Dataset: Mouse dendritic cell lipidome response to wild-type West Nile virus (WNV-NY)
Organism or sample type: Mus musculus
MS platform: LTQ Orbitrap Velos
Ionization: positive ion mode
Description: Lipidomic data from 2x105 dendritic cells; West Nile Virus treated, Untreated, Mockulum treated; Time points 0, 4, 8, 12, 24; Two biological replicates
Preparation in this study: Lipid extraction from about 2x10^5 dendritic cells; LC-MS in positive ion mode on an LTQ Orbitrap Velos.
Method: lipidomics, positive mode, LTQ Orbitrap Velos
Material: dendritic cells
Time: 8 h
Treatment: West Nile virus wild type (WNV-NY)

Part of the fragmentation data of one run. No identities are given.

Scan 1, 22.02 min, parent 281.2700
M/Z,Rel. Int.
128.066,2
135.111,2
149.136,2
165.214,3
166.133,3
170.155,1
171.188,3
180.115,2
184.121,2
185.164,2
199.230,1
211.191,2
225.183,1
245.280,4
246.200,40
263.226,12
264.226,100
265.099,2

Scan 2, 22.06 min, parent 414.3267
M/Z,Rel. Int.
116.005,1
156.130,2
217.153,1
285.282,5
288.116,2
301.245,2
302.218,2
306.287,1
327.033,3
342.326,4
353.241,2
354.267,3
369.382,7
378.272,3
391.199,2
396.241,22
397.336,100
405.795,3

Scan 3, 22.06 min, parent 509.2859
M/Z,Rel. Int.
90.121,1
116.969,1
188.038,1
200.185,1
223.054,13
241.064,2
279.117,2
297.126,1
325.747,1
329.931,1
409.128,1
444.776,1
453.126,3
453.220,7
478.998,1
501.206,1
509.284,100

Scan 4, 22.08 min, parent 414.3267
M/Z,Rel. Int.
185.092,2
186.126,2
270.210,2
273.961,3
285.259,3
302.285,3
324.325,2
329.053,2
342.352,4
351.388,2
354.138,1
355.105,3
369.220,7
379.118,2
396.387,18
397.299,100
398.303,2
405.755,9

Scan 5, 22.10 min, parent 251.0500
M/Z,Rel. Int.
117.149,26
135.131,5
136.020,4
137.180,3
141.065,3
149.186,3
151.135,3
163.102,4
175.002,100
177.179,6
191.199,4
193.187,8
195.182,4
205.043,3
209.208,13
215.129,7
223.117,5
233.184,77

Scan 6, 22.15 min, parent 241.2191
M/Z,Rel. Int.
109.119,4
129.165,3
135.148,2
143.153,3
149.180,3
153.157,2
167.124,2
169.214,7
173.203,2
181.074,5
182.065,3
183.174,3
185.199,5
187.183,63
205.163,26
209.205,18
223.166,100
224.218,5

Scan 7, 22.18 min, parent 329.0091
M/Z,Rel. Int.
99.043,2
170.990,1
174.945,10
177.042,3
187.189,3
195.143,1
229.095,2
245.129,3
251.038,52
252.994,100
255.212,2
268.263,23
269.148,5
281.349,1
283.294,1
293.164,1
311.137,17
320.032,2

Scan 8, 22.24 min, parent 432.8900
M/Z,Rel. Int.
98.959,2
209.002,4
210.875,10
318.933,14
319.909,3
320.862,100
322.880,78
323.899,2
344.078,2
345.261,2
374.162,2
376.330,3
377.186,7
387.192,3
396.970,2
414.227,8
415.232,19
416.269,9

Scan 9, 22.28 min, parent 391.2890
M/Z,Rel. Int.
113.062,18
148.982,50
151.130,1
166.993,22
177.143,1
261.240,8
265.293,1
277.878,2
279.133,100
329.268,1
331.307,2
334.259,1
355.265,1
373.374,8
374.394,1

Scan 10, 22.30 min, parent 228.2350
M/Z,Rel. Int.
88.111,47
95.076,11
102.103,17
116.142,27
128.160,5
163.197,4
168.171,9
169.029,5
175.186,26
178.213,11
180.898,4
183.238,4
187.046,7
193.156,69
195.144,14
200.232,19
210.137,100
211.083,64

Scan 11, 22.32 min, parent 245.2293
M/Z,Rel. Int.
119.105,12
121.136,29
123.142,30
133.158,44
137.125,12
147.113,82
147.830,5
149.113,51
151.166,20
163.170,52
164.050,6
187.044,9
189.205,100
199.025,5
203.236,59
217.235,43
227.125,14
228.214,5

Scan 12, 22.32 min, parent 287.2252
M/Z,Rel. Int.
97.006,4
98.985,3
99.081,1
104.072,1
111.022,3
125.001,5
135.022,1
160.978,6
162.975,2
177.069,100
222.971,3
224.968,6
226.254,1
244.266,8
245.269,15
268.267,1
269.194,2
269.270,3

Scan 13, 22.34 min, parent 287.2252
M/Z,Rel. Int.
177.097,78
178.071,3
185.208,8
205.173,12
211.048,5
213.240,6
223.073,5
224.838,7
226.110,7
226.983,8
231.052,10
245.238,50
255.145,100
255.830,7
259.197,11
269.269,67
273.240,4
278.295,4

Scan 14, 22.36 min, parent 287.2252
M/Z,Rel. Int.
163.207,5
171.001,5
176.979,58
187.121,6
199.143,8
203.145,6
205.142,34
217.154,8
221.108,5
225.033,8
227.207,17
231.263,8
241.236,10
251.284,5
255.192,100
259.218,8
269.110,59
270.100,8

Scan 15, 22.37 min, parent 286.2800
M/Z,Rel. Int.
104.072,4
153.005,2
154.004,1
171.016,1
172.015,1
219.089,1
220.090,1
221.104,1
222.105,1
226.255,4
237.100,1
238.102,2
243.177,1
244.181,3
244.266,52
268.214,1
268.266,10
286.277,100

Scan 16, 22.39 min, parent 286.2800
M/Z,Rel. Int.
121.053,2
177.008,8
187.127,4
198.069,3
203.148,10
204.057,25
220.131,3
225.142,3
226.285,6
227.148,3
240.172,2
243.224,2
244.239,100
244.982,6
258.221,7
268.224,45
269.232,7
277.204,2

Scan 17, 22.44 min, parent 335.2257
M/Z,Rel. Int.
149.015,76
194.975,49
205.012,100
223.085,74
223.938,5
259.209,4
261.116,13
275.142,3
279.118,4
284.284,6
289.278,7
290.956,6
293.200,11
294.114,3
299.254,15
317.266,52
318.235,7
326.722,4

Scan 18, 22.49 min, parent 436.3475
M/Z,Rel. Int.
157.138,2
279.149,2
293.213,2
306.949,4
323.066,3
324.000,2
325.035,11
355.160,3
373.436,2
390.206,7
391.289,100
401.285,3
407.124,2
408.041,2
418.367,12
419.311,10
427.429,2
428.301,4

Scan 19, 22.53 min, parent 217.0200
M/Z,Rel. Int.
119.068,16
129.026,9
133.084,12
143.107,13
147.175,86
151.180,9
155.124,100
156.961,18
158.102,37
158.978,25
161.203,13
173.189,97
175.219,19
176.070,15
185.203,13
189.202,38
199.143,68
200.243,11

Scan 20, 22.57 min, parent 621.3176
M/Z,Rel. Int.
215.188,4
223.053,2
241.245,7
243.169,2
271.211,14
279.165,6
335.155,17
351.208,1
377.210,2
433.162,16
434.205,2
453.129,5
509.207,41
510.220,2
565.251,100
566.249,2
603.543,2
604.552,2

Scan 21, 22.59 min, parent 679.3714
M/Z,Rel. Int.
226.841,5
309.364,4
349.186,4
397.772,5
451.086,8
506.271,4
515.753,4
536.193,4
589.409,4
597.395,4
598.369,5
626.101,5
644.537,7
661.567,31
662.508,100
670.463,5
671.077,5
675.991,4

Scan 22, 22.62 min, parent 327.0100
M/Z,Rel. Int.
98.985,100
109.103,1
127.113,7
133.087,1
172.928,1
174.994,41
219.089,3
221.106,1
237.099,2
251.002,7
267.166,12
268.170,1
281.229,1
285.176,34
286.180,4
303.185,15
309.220,1

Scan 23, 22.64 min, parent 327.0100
M/Z,Rel. Int.
99.086,2
133.045,2
173.025,1
174.929,9
250.958,100
253.256,1
267.177,55
268.189,4
281.258,2
282.193,2
285.129,38
291.325,1
295.250,1
303.260,1
309.302,8
310.316,2

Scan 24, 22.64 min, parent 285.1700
M/Z,Rel. Int.
98.985,4
121.015,5
125.001,5
133.102,2
137.010,31
147.119,3
153.005,100
155.021,18
160.978,9
171.016,85
203.094,9
219.089,64
221.105,36
222.971,7
237.100,64
243.177,12
267.213,2
285.169,11

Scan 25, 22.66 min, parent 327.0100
M/Z,Rel. Int.
133.035,4
174.935,10
177.170,1
250.967,100
251.827,1
267.148,57
268.289,3
271.212,1
281.293,4
282.159,1
283.166,1
285.151,33
286.134,2
291.332,1
299.268,1
309.226,10
310.233,1
318.145,1

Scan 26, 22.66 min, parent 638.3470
M/Z,Rel. Int.
106.135,3
179.965,3
207.156,4
239.923,3
276.295,4
382.367,3
393.092,6
394.094,10
425.920,4
507.760,3
525.182,6
526.190,28
579.411,3
581.248,11
582.252,100
597.992,4

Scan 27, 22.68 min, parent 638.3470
M/Z,Rel. Int.
386.373,2
409.246,2
491.446,2
525.242,3
526.429,7
554.004,2
557.547,2
574.759,2
578.209,2
581.320,15
582.277,100
583.368,7
602.673,2
606.423,2
619.596,2
620.700,16
621.491,14
629.665,3

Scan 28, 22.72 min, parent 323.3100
M/Z,Rel. Int.
99.018,6
123.118,8
126.933,6
190.191,6
268.272,6
282.142,51
300.152,100
308.690,6
317.864,6
318.164,23

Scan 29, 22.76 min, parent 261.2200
M/Z,Rel. Int.
121.142,6
133.120,2
135.111,10
137.178,2
145.133,4
147.082,7
149.124,15
153.142,3
159.113,4
161.184,6
163.118,13
175.206,4
177.192,3
187.163,4
201.258,4
215.258,3
243.243,100
244.272,2

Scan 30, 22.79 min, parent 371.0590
M/Z,Rel. Int.
129.071,4
147.034,4
195.066,21
203.064,3
241.227,2
259.155,16
268.333,3
287.092,3
289.074,3
295.115,9
310.955,13
325.306,3
326.294,3
328.941,84
330.146,21
353.151,25
355.020,100
355.852,3

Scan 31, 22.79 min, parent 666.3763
M/Z,Rel. Int.
147.118,6
185.889,2
197.136,3
215.145,6
223.054,16
241.066,3
271.209,11
279.117,24
297.125,3
321.033,3
335.180,12
422.461,3
433.158,27
453.128,24
509.190,56
565.253,7
591.137,3
621.316,100

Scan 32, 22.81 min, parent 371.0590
M/Z,Rel. Int.
129.074,4
146.983,3
195.070,14
237.158,4
241.170,6
259.248,13
269.004,5
286.977,4
294.861,8
311.182,6
315.019,4
328.958,73
330.227,24
353.154,27
354.260,6
355.065,100
355.670,4
362.435,4

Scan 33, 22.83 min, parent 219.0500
M/Z,Rel. Int.
109.025,8
113.091,13
121.045,12
130.002,8
135.087,16
140.999,100
141.856,3
145.067,22
149.195,34
159.178,9
160.067,6
161.119,10
163.198,36
177.089,22
201.217,46

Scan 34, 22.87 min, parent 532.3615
M/Z,Rel. Int.
319.112,4
375.176,96
431.239,100
487.302,40
532.360,8

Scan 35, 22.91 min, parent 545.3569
M/Z,Rel. Int.
215.106,8
315.044,9
316.332,18
317.126,10
403.028,11
429.500,11
472.282,12
473.364,11
482.483,18
485.296,28
485.950,8
500.389,16
501.555,11
509.531,18
513.244,9
515.571,12
527.279,100
528.143,72

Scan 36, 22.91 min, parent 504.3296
M/Z,Rel. Int.
99.053,5
108.045,85
180.994,6
188.096,4
319.115,7
347.217,5
356.767,6
375.175,100
403.215,5
411.070,6
427.137,6
431.238,64
487.299,19
492.021,5

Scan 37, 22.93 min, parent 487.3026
M/Z,Rel. Int.
110.888,4
116.970,5
121.029,6
127.841,5
181.122,6
191.083,4
197.058,6
209.061,4
223.111,4
224.264,4
234.204,4
263.050,9
317.089,8
319.112,52
375.175,100
423.695,6
455.432,5
475.024,8

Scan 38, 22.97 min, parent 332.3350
M/Z,Rel. Int.
119.035,10
126.991,11
158.029,8
177.094,13
230.290,9
253.991,33
255.113,12
256.038,24
257.318,9
269.113,12
272.110,12
285.224,8
287.208,48
291.185,55
300.345,9
305.324,10
314.258,46
315.302,100

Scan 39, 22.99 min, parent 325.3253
M/Z,Rel. Int.
95.087,27
109.102,35
136.024,13
137.133,15
214.249,12
217.196,15
219.259,10
257.093,12
284.729,11
297.012,36
307.211,25
307.267,30
325.325,100

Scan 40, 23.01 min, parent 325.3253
M/Z,Rel. Int.
125.147,4
147.189,6
207.226,5
235.262,5
243.218,4
251.220,4
253.169,12
261.247,5
265.325,9
267.173,23
269.204,5
279.182,7
281.257,7
289.236,19
293.205,9
297.082,6
307.272,100
308.302,18

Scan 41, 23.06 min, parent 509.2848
M/Z,Rel. Int.
223.080,12
267.153,6
279.185,9
281.183,7
324.690,3
327.273,8
397.130,9
424.182,5
446.242,11
451.135,15
453.138,100
454.161,4
464.336,8
465.270,5
491.187,35
491.791,8
492.513,9
500.503,15

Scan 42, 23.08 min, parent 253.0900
M/Z,Rel. Int.
95.110,5
99.035,3
113.067,3
133.130,3
135.110,3
137.178,3
150.994,8
155.118,4
175.090,11
177.016,16
183.217,4
189.113,5
193.116,14
195.153,20
197.114,15
211.015,30
235.171,100
236.090,5

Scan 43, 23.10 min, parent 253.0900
M/Z,Rel. Int.
109.132,8
137.074,10
151.113,13
153.166,6
169.108,7
174.976,21
176.978,24
191.067,4
192.960,37
195.100,26
203.125,5
207.234,22
210.946,31
217.193,23
221.242,7
225.226,16
235.181,100
236.113,6

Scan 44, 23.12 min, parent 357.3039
M/Z,Rel. Int.
112.994,9
115.063,61
133.050,36
227.133,8
239.148,7
241.183,9
245.167,100
268.043,10
269.029,21
297.191,22
301.183,12
311.265,7
313.167,7
315.230,9
327.323,11
329.361,8
339.311,91
340.141,19

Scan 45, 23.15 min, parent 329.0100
M/Z,Rel. Int.
98.985,100
130.983,1
174.994,25
176.991,12
187.113,2
195.038,12
251.001,3
253.000,3
268.266,21
268.951,1
311.001,1

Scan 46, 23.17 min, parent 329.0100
M/Z,Rel. Int.
129.122,1
171.103,2
175.058,11
177.013,6
195.220,1
201.218,2
229.168,2
237.232,5
245.232,2
251.033,65
252.977,100
255.222,12
268.277,27
269.280,8
301.230,1
311.303,17
312.324,2
320.316,1

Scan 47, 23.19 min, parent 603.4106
M/Z,Rel. Int.
339.422,3
367.389,2
389.354,2
475.316,2
505.360,3
506.681,3
519.135,4
543.322,4
544.145,3
545.431,100
546.373,2
560.443,3
568.278,2
585.288,11
586.543,8
587.403,2
594.345,4
600.412,2

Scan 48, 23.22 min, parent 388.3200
M/Z,Rel. Int.
149.021,2
163.211,4
172.175,3
256.132,3
269.300,10
297.226,2
304.009,2
315.275,2
330.046,2
333.879,3
341.829,3
343.277,18
345.231,4
354.918,2
370.432,18
371.299,100
371.949,2
379.365,3

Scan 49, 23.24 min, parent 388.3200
M/Z,Rel. Int.
163.008,4
239.168,4
269.245,12
285.224,7
301.208,4
303.064,5
303.849,4
330.292,7
332.278,6
338.311,4
343.195,12
352.047,5
367.361,7
370.145,34
371.197,100
372.083,5
379.252,7
380.314,7

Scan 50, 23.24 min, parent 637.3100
M/Z,Rel. Int.
393.089,6
396.779,1
525.185,21
581.249,100
637.313,29

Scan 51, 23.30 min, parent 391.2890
M/Z,Rel. Int.
113.137,8
148.945,26
166.977,23
197.100,1
261.124,3
279.081,100
279.844,2
285.328,1
331.215,1
332.069,1
373.257,4
374.322,3

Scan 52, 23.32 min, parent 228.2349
M/Z,Rel. Int.
95.018,10
97.086,4
109.125,6
116.095,5
140.028,5
151.068,4
166.065,6
169.064,10
170.127,18
175.043,20
183.231,5
193.246,33
196.055,5
200.258,11
201.063,4
209.997,40
211.216,100
212.106,7

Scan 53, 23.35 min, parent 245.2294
M/Z,Rel. Int.
119.139,18
121.134,22
123.126,21
135.132,43
147.170,100
149.175,41
151.177,10
161.168,87
163.174,75
169.190,8
171.181,6
187.221,15
189.236,85
201.177,7
203.227,37
227.201,52
227.968,13
236.798,12

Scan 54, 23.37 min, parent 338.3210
M/Z,Rel. Int.
175.154,5
198.151,7
223.215,4
240.150,8
251.253,6
252.138,4
268.212,6
275.214,5
277.253,4
278.311,10
279.347,10
280.332,4
281.279,5
293.277,21
303.355,30
320.294,51
321.331,100
329.908,5

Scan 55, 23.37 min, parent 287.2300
M/Z,Rel. Int.
97.006,5
98.985,3
99.082,2
111.022,3
125.001,3
135.022,1
160.978,5
162.975,3
177.069,100
222.971,2
224.968,3
226.255,2
227.259,2
244.266,12
245.269,17
268.266,2
269.192,1
269.270,3

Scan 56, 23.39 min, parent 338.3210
M/Z,Rel. Int.
177.116,7
191.139,6
205.224,6
240.146,7
245.295,9
254.316,7
264.227,9
278.211,10
281.350,7
293.287,16
294.145,10
296.296,5
296.955,12
303.371,20
306.181,5
311.256,7
321.365,100
324.070,6

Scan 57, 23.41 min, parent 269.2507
M/Z,Rel. Int.
109.124,9
111.140,5
123.155,6
135.060,4
139.071,6
143.176,4
149.162,5
171.208,6
185.195,9
213.182,14
219.169,10
223.193,5
227.132,7
233.166,27
237.245,66
241.286,3
251.212,100
252.070,4

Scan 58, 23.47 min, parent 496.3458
M/Z,Rel. Int.
104.059,8
184.038,26
433.272,1
453.263,1
478.385,100
479.406,11
487.912,1

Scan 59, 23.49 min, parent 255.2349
M/Z,Rel. Int.
109.137,4
111.133,5
135.068,5
143.104,3
153.071,4
157.152,5
171.191,8
177.108,9
181.112,5
185.199,15
195.191,13
199.139,15
213.129,8
219.255,31
223.220,78
227.224,9
237.194,100
238.217,5

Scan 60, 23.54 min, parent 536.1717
M/Z,Rel. Int.
135.118,3
149.046,46
167.057,21
219.210,2
221.086,7
223.066,9
225.045,3
237.224,3
239.097,5
241.739,2
281.054,48
299.065,100
326.970,3
341.020,7
344.980,18
359.032,17
415.041,41
503.116,2

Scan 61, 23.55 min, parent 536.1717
M/Z,Rel. Int.
237.143,4
255.129,4
256.107,2
281.091,28
299.117,3
451.077,2
455.281,2
476.229,2
490.421,1
500.546,2
501.446,2
503.020,42
515.831,2
518.445,11
519.167,100
520.110,2
527.042,5
527.924,3

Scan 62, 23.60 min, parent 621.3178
M/Z,Rel. Int.
147.119,3
159.082,3
193.043,3
213.166,4
215.145,9
223.054,10
243.176,3
245.001,1
271.209,19
279.118,15
295.113,2
335.181,15
377.095,3
433.159,24
453.128,10
509.191,28
565.252,5
621.317,100

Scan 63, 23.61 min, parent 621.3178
M/Z,Rel. Int.
159.151,1
215.156,4
241.128,6
243.099,1
271.238,11
279.202,5
335.136,17
351.060,2
377.060,1
433.174,11
434.223,1
453.223,5
509.185,45
510.246,4
565.279,100
566.376,1
603.255,2
604.256,1

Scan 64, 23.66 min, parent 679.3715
M/Z,Rel. Int.
211.086,6
393.075,6
403.257,7
409.218,6
477.260,8
567.637,8
594.346,20
604.523,9
606.353,8
616.718,10
619.124,8
623.349,6
631.625,10
649.127,6
659.403,6
661.367,45
662.531,100
670.362,8

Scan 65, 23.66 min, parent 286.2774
M/Z,Rel. Int.
98.986,1
104.072,2
226.255,12
244.266,100
268.266,13
268.303,1
286.277,32

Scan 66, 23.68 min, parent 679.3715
M/Z,Rel. Int.
211.009,17
255.195,7
311.291,9
431.290,7
561.193,9
583.705,15
589.418,16
591.478,10
594.164,16
596.229,8
608.321,8
619.120,8
659.480,18
660.785,8
661.388,25
662.554,100
670.215,8
679.378,47

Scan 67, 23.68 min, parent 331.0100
M/Z,Rel. Int.
94.899,1
98.985,100
108.046,41
114.107,2
146.122,2
174.994,13
176.991,23
238.054,3
252.999,3
269.269,3
273.189,1
297.138,1
313.196,2
313.256,2

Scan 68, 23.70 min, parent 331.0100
M/Z,Rel. Int.
102.137,2
108.067,6
174.991,4
176.950,10
192.994,2
203.103,3
252.963,100
253.938,2
254.963,37
269.067,10
270.139,5
271.263,4
273.061,2
285.203,5
312.272,7
313.232,9
314.187,2
322.781,2

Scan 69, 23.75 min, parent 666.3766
M/Z,Rel. Int.
157.934,1
189.804,1
215.146,3
223.053,2
271.208,6
279.117,9
295.108,1
316.219,1
335.180,10
377.093,1
433.158,4
453.127,9
506.505,1
509.190,36
565.254,15
604.716,1
621.316,100
661.267,1

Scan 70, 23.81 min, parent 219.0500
M/Z,Rel. Int.
93.090,4
107.066,4
109.135,9
121.116,5
123.061,5
137.054,8
140.950,100
147.067,8
149.135,28
149.821,3
159.108,13
161.209,3
163.133,17
172.853,6
178.141,12
191.173,10
201.189,28
203.043,10

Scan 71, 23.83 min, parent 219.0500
M/Z,Rel. Int.
89.032,7
103.089,6
121.141,23
135.155,23
137.133,13
138.052,5
140.986,100
149.180,38
159.130,11
163.060,77
175.211,10
177.922,9
191.105,35
201.139,64
203.827,9

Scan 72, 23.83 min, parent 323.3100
M/Z,Rel. Int.
98.985,67
104.004,52
123.118,100
149.131,47
252.054,53
270.944,60
288.760,60
308.882,58

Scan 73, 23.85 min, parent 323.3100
M/Z,Rel. Int.
137.035,4
165.114,5
205.258,7
217.207,3
225.143,4
268.059,3
277.292,9
278.238,13
280.117,5
282.192,16
287.309,21
291.208,16
292.925,4
295.310,10
305.296,100
306.256,14
309.315,4
314.025,5

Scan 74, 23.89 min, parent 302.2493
M/Z,Rel. Int.
161.973,8
175.098,8
189.919,10
214.056,8
219.132,13
220.094,11
228.256,7
237.243,6
240.257,46
241.189,57
256.282,13
257.110,15
260.125,7
270.326,12
274.249,12
283.317,9
284.269,66
285.137,100
